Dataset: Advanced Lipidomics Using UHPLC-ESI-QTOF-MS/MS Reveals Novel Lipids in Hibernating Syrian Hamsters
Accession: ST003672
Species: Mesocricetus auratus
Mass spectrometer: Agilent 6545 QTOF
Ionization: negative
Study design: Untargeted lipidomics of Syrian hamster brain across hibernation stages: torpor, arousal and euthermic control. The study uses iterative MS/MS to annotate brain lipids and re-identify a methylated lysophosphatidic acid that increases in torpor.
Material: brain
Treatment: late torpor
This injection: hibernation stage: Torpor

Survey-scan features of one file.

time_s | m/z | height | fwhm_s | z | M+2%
607 | 1013.550 | 3.1e3 | 13 | - | -
607 | 851.525 | 2.6e3 | 11 | 1 | -
607 | 865.522 | 8.7e2 | 11 | - | -
607 | 562.312 | 6.9e2 | 11 | - | -
607 | 824.497 | 1.7e3 | 13 | 1 | 42
607 | 584.293 | 1.6e3 | 12 | 1 | -
607 | 956.539 | 1.6e3 | 13 | - | -
607 | 870.523 | 1.1e3 | 13 | - | -
607 | 1096.553 | 7.7e2 | 16 | - | -
608 | 1556.064 | 1.5e3 | 8 | 1 | 49
608 | 408.283 | 1.5e3 | 19 | - | -
608 | 644.314 | 1.3e3 | 12 | - | -
608 | 873.539 | 1.1e3 | 12 | - | -
608 | 808.320 | 8.7e2 | 13 | - | -
608 | 828.289 | 8.3e2 | 14 | 1 | -
608 | 686.265 | 7.4e2 | 15 | - | -
608 | 1218.540 | 6.9e2 | 16 | 1 | -
608 | 1534.082 | 1.6e3 | 8 | 1 | 45
608 | 550.520 | 1.6e3 | 9 | 1 | -
608 | 664.513 | 1.5e3 | 11 | 1 | -
608 | 319.230 | 1.4e3 | 14 | - | -
608 | 614.518 | 1.3e3 | 11 | - | -
608 | 864.518 | 1.3e3 | 12 | - | -
608 | 292.202 | 8.2e2 | 13 | - | -
608 | 978.520 | 7.3e2 | 12 | - | -
609 | 874.536 | 3.7e3 | 13 | 1 | 16
609 | 946.532 | 9.9e2 | 14 | - | -
609 | 1052.539 | 8.6e2 | 12 | 1 | 57
609 | 957.542 | 7.9e2 | 14 | - | -
609 | 265.147 | 1.5e3 | 25 | - | -
609 | 726.317 | 1.4e3 | 13 | 1 | -
609 | 636.537 | 1.3e3 | 10 | 1 | -
609 | 768.267 | 7.5e2 | 2 | - | -
610 | 468.281 | 3.4e3 | 27 | - | -
610 | 904.617 | 2.5e3 | 13 | 1 | 23
610 | 666.296 | 2.3e3 | 13 | - | -
610 | 886.494 | 7.3e2 | 14 | - | -
610 | 944.610 | 7.0e2 | 10 | - | -
610 | 774.543 | 2.2e3 | 14 | - | -
610 | 1014.552 | 1.2e3 | 12 | - | -
610 | 912.497 | 1.1e3 | 14 | 1 | -
610 | 1038.541 | 1.0e3 | 14 | - | -
610 | 1177.555 | 8.9e2 | 14 | - | -
610 | 906.501 | 8.4e2 | 13 | - | -
610 | 642.566 | 6.8e2 | 9 | - | -
611 | 1094.550 | 2.7e3 | 14 | - | -
611 | 814.620 | 1.6e3 | 7 | - | -
611 | 842.596 | 7.4e2 | 8 | - | -
611 | 509.456 | 7.2e2 | 17 | - | -
612 | 892.629 | 1.5e3 | 11 | 1 | -
612 | 970.625 | 3.2e3 | 11 | 1 | -
612 | 750.543 | 2.9e3 | 18 | - | -
612 | 395.313 | 2.3e3 | 21 | 1 | -
612 | 791.600 | 1.9e3 | 9 | 1 | 31
612 | 764.580 | 1.6e3 | 8 | 1 | -
612 | 775.547 | 1.3e3 | 14 | 1 | -
612 | 1052.629 | 9.7e2 | 10 | 1 | -
612 | 815.622 | 7.3e2 | 6 | - | -
613 | 788.624 | 3.8e3 | 10 | 1 | 15
615 | 870.624 | 7.4e2 | 11 | - | -
616 | 728.604 | 1.1e3 | 8 | - | -
616 | 640.551 | 6.6e2 | 9 | - | -
617 | 624.556 | 1.8e3 | 16 | 1 | -
617 | 803.628 | 9.3e2 | 14 | 1 | -
617 | 580.530 | 8.9e2 | 8 | - | -
618 | 751.547 | 1.5e3 | 19 | - | -
619 | 793.558 | 1.7e3 | 15 | - | -
619 | 807.593 | 9.9e2 | 9 | - | -
619 | 777.583 | 7.2e2 | 12 | - | -
619 | 832.546 | 9.8e2 | 16 | 1 | -
619 | 401.239 | 6.9e2 | 35 | - | -
620 | 806.590 | 1.6e3 | 11 | - | -
620 | 139.022 | 8.5e2 | 15 | - | -
621 | 143.991 | 1.5e3 | 45 | - | -
621 | 178.944 | 8.5e2 | 34 | - | -
622 | 441.032 | 8.9e2 | 24 | - | -
622 | 102.974 | 8.9e2 | 26 | - | -
622 | 792.554 | 3.3e3 | 15 | - | -
622 | 776.579 | 1.5e3 | 11 | - | -
622 | 172.997 | 9.6e2 | 24 | - | -
623 | 116.972 | 1.5e3 | 26 | - | -
623 | 134.894 | 7.7e2 | 11 | - | -
623 | 359.030 | 7.5e2 | 10 | - | -
624 | 228.938 | 1.6e3 | 37 | - | -
624 | 352.998 | 1.2e3 | 35 | - | -
624 | 174.827 | 7.1e2 | 29 | - | -
625 | 695.546 | 1.5e3 | 35 | 1 | -
625 | 782.614 | 1.2e3 | 9 | 1 | -
625 | 124.966 | 1.1e3 | 38 | - | -
625 | 160.934 | 9.2e2 | 25 | - | -
625 | 180.939 | 9.6e2 | 58 | - | -
625 | 200.892 | 9.1e2 | 22 | - | -
625 | 185.944 | 7.4e2 | 25 | - | -
625 | 388.998 | 7.2e2 | 22 | - | -
626 | 799.010 | 7.3e2 | 39 | - | -
627 | 717.008 | 7.8e2 | 32 | - | -
627 | 824.541 | 1.0e3 | 14 | 1 | -
627 | 169.982 | 8.7e2 | 14 | - | -
628 | 188.961 | 6.6e2 | 12 | - | -
628 | 147.004 | 1.9e3 | 59 | - | -
